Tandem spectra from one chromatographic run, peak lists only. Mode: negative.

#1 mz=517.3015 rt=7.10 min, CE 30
"Mass","int"
"59.014","100"
"61.988","57"
"87.009","63"
"298.250","49"
"380.125","53"

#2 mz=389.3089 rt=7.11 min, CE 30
"Mass","int"
"59.014","100"
"72.634","8"
"152.106","8"
"204.177","7"

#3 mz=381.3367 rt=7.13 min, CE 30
"Mass","int"
"52.478","23"
"61.988","29"
"78.426","21"
"217.004","57"
"381.340","100"

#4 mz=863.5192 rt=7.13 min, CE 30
"Mass","int"
"106.894","54"
"129.530","59"
"298.872","73"
"302.222","100"

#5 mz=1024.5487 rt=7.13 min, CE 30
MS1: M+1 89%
"Mass","int"
"141.017","100"
"237.069","23"
"376.368","20"
"870.622","24"

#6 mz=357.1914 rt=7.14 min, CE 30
"Mass","int"
"59.014","100"
"62.076","58"
"87.009","76"
"357.188","74"

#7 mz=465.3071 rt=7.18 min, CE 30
"Mass","int"
"54.043","26"
"59.014","100"
"61.988","55"
"101.996","27"
"196.829","29"
"238.985","34"
"256.753","33"

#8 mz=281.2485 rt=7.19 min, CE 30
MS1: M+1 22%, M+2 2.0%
"Mass","int"
"281.141","1"
"281.182","1"
"281.249","100"
"281.312","1"
"281.331","1"

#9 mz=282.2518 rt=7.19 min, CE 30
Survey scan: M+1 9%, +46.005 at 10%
"Mass","int"
"73.772","7"
"83.051","9"
"112.833","9"
"136.570","8"
"282.252","100"

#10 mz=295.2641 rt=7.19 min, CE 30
"Mass","int"
"201.785","13"
"295.264","100"

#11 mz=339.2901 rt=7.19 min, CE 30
"Mass","int"
"56.020","13"
"82.003","16"
"119.147","16"
"339.285","100"

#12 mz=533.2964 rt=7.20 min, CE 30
"Mass","int"
"73.981","99"
"83.114","100"
"115.600","100"
"159.784","92"
"206.385","88"

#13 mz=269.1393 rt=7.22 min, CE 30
"Mass","int"
"129.133","100"
"269.138","94"

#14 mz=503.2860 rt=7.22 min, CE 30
"Mass","int"
"59.014","100"
"162.862","47"
"238.010","39"

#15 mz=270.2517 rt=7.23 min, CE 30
"Mass","int"
"87.009","57"
"168.875","50"
"270.252","100"

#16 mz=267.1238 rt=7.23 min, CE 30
"Mass","int"
"89.316","78"
"221.725","100"

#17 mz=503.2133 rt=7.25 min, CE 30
"Mass","int"
"59.014","16"
"87.009","12"
"134.898","7"
"406.078","8"
"432.064","8"
"503.214","100"

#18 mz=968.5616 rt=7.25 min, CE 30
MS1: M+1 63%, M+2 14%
"Mass","int"
"141.017","100"
"303.234","6"
"419.974","5"
"563.955","5"

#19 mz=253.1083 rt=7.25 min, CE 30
"Mass","int"
"169.936","18"
"209.154","100"
"237.943","18"

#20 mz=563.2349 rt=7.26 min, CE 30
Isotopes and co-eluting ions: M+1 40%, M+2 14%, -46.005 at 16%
"Mass","int"
"81.148","4"
"83.363","5"
"109.171","5"
"125.584","5"
"131.460","6"
"179.579","4"
"209.741","4"
"321.161","5"
"503.214","100"

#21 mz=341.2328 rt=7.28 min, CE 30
"Mass","int"
"57.078","48"
"59.014","78"
"63.047","43"
"341.231","100"

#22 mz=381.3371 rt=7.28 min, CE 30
"Mass","int"
"68.913","22"
"85.894","22"
"217.004","32"
"228.016","19"
"300.245","20"
"381.341","100"

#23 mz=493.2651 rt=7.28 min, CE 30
"Mass","int"
"59.014","100"
"71.014","59"
"97.066","58"
"250.198","52"
"464.884","54"
"491.256","65"

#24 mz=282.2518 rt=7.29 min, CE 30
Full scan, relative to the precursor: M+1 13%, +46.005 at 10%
"Mass","int"
"99.044","8"
"106.881","7"
"131.102","6"
"187.780","8"
"237.017","7"
"282.252","100"

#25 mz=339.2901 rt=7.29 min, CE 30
"Mass","int"
"64.969","12"
"121.030","12"
"125.919","12"
"203.869","12"
"339.286","100"

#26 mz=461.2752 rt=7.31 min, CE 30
"Mass","int"
"59.014","100"
"87.009","20"
"113.061","24"
"264.035","18"

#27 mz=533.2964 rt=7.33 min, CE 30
"Mass","int"
"59.014","100"
"78.890","63"
"99.045","79"
"177.816","68"
"197.960","64"

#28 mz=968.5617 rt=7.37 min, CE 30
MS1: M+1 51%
"Mass","int"
"141.017","100"
"147.336","6"
"177.265","6"
"261.300","5"

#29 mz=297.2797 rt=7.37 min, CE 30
"Mass","int"
"236.965","10"
"297.281","100"

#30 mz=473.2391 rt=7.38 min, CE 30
"Mass","int"
"59.014","100"
"61.989","25"
"79.018","27"
"87.009","27"
"425.824","31"

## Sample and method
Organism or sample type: Caenorhabditis elegans
Mass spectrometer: Thermo Orbitrap ID-X Tribrid
This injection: medium: NGM plates with OP50, 51 mM NaCl; method: negative mode lipidomics, C18; genotype: osm-8(dr170) mutant; material: whole worms (day 1 adults); time: day 1 adult; sample source: C.Elegans tissue
Title: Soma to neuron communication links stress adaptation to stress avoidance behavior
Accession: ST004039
